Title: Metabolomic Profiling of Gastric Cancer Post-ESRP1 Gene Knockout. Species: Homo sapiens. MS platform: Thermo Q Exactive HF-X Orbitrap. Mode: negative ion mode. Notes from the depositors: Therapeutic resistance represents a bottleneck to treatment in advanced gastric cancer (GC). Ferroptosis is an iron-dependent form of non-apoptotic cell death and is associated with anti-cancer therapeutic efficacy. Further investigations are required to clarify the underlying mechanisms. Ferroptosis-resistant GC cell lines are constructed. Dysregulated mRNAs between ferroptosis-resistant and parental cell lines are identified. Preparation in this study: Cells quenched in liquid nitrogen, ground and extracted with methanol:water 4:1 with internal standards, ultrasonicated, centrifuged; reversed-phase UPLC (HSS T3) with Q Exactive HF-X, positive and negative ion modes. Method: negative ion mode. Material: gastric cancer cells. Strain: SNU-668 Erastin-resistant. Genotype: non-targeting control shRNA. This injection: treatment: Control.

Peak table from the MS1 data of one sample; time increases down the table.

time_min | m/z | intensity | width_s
5.96 | 376.216 | 1.0e6 | 5
5.96 | 335.062 | 7.1e5 | 2
5.96 | 430.981 | 6.5e5 | 2
5.96 | 126.880 | 5.9e5 | 20
5.96 | 197.857 | 5.9e5 | 16
5.96 | 641.210 | 5.5e5 | 3
5.96 | 144.045 | 3.7e5 | 4
5.96 | 365.209 | 3.5e5 | 6
5.97 | 177.091 | 3.4e6 | 2
5.97 | 121.028 | 2.9e6 | 3
5.97 | 325.033 | 2.5e6 | 2
5.97 | 369.042 | 2.2e6 | 2
5.97 | 329.233 | 2.1e6 | 4
5.97 | 289.069 | 2.0e6 | 2
5.97 | 415.263 | 1.4e6 | 4
5.97 | 342.023 | 1.4e6 | 3
5.97 | 385.917 | 1.3e6 | 2
5.97 | 393.021 | 1.0e6 | 2
5.97 | 382.992 | 8.7e5 | 2
5.97 | 344.020 | 7.7e5 | 2
5.97 | 147.081 | 7.5e5 | 2
5.97 | 318.999 | 7.3e5 | 2
5.97 | 134.036 | 7.3e5 | 2
5.97 | 483.022 | 7.3e5 | 2
5.97 | 295.014 | 6.5e5 | 2
5.97 | 428.984 | 6.2e5 | 2
5.97 | 306.059 | 5.9e5 | 2
5.97 | 207.066 | 5.5e5 | 4
5.97 | 352.052 | 5.3e5 | 2
5.97 | 297.011 | 4.8e5 | 2
5.97 | 418.956 | 4.7e5 | 2
5.97 | 164.963 | 4.0e5 | 10
5.97 | 395.017 | 4.0e5 | 2
5.97 | 77.039 | 3.9e5 | 2
5.97 | 346.954 | 3.7e5 | 2
5.97 | 164.797 | 3.1e5 | 22
5.97 | 283.101 | 1.7e6 | 2
5.97 | 325.148 | 9.5e5 | 4
5.97 | 172.867 | 7.4e5 | 9
5.97 | 248.080 | 4.8e5 | 9
5.97 | 336.999 | 3.7e5 | 2
5.98 | 158.908 | 1.8e6 | 18
5.98 | 229.144 | 6.0e5 | 4
5.98 | 341.142 | 4.9e5 | 6
5.98 | 201.925 | 3.7e5 | 17
5.98 | 160.905 | 3.4e5 | 15
5.99 | 431.170 | 6.4e5 | 2
5.99 | 182.974 | 6.1e5 | 14
5.99 | 162.830 | 4.6e5 | 11
5.99 | 327.217 | 4.6e5 | 8
5.99 | 377.200 | 3.9e5 | 2
5.99 | 306.762 | 3.8e5 | 13
5.99 | 182.920 | 3.4e5 | 2
5.99 | 320.739 | 2.9e5 | 7
6.00 | 170.870 | 9.9e5 | 23
6.00 | 160.833 | 4.8e5 | 11
6.00 | 223.848 | 4.5e5 | 11
6.00 | 304.765 | 3.5e5 | 11
6.00 | 325.202 | 3.4e5 | 3
6.00 | 212.943 | 3.3e5 | 12
6.00 | 186.931 | 3.2e5 | 4
6.01 | 361.103 | 1.9e6 | 2
6.01 | 185.081 | 1.0e6 | 4
6.01 | 173.118 | 9.5e5 | 5
6.01 | 204.791 | 8.6e5 | 17
6.01 | 160.802 | 8.5e5 | 30
6.01 | 193.086 | 6.3e5 | 3
6.01 | 1019.299 | 6.1e5 | 6
6.01 | 363.100 | 5.9e5 | 2
6.01 | 397.067 | 4.1e5 | 2
6.01 | 131.070 | 4.0e5 | 10
6.01 | 211.061 | 3.1e5 | 3
6.01 | 339.163 | 2.9e6 | 5
6.01 | 374.245 | 1.7e6 | 2
6.01 | 410.221 | 1.1e6 | 3
6.01 | 420.250 | 6.6e5 | 2
6.01 | 208.786 | 6.1e5 | 17
6.01 | 246.806 | 4.8e5 | 14
6.01 | 92.944 | 3.6e5 | 10
6.01 | 314.793 | 3.5e5 | 15
6.01 | 412.218 | 3.2e5 | 3
6.02 | 244.138 | 7.5e5 | 3
6.02 | 163.956 | 5.3e5 | 6
6.02 | 197.797 | 3.6e5 | 7
6.02 | 212.002 | 3.1e5 | 13
6.03 | 297.116 | 1.6e6 | 3
6.03 | 128.034 | 1.5e6 | 163
6.03 | 341.179 | 1.4e6 | 7
6.03 | 221.851 | 4.6e5 | 14
6.03 | 197.817 | 3.8e5 | 5
6.03 | 324.762 | 3.5e5 | 21
6.03 | 348.231 | 3.1e5 | 7
6.04 | 355.158 | 7.9e5 | 9
6.04 | 340.166 | 5.1e5 | 5
6.04 | 330.753 | 3.1e5 | 2
6.04 | 357.174 | 2.9e5 | 8
6.05 | 576.034 | 6.4e5 | 3
6.05 | 459.202 | 3.7e5 | 4
6.05 | 288.769 | 3.2e5 | 18
6.05 | 333.207 | 3.0e5 | 7
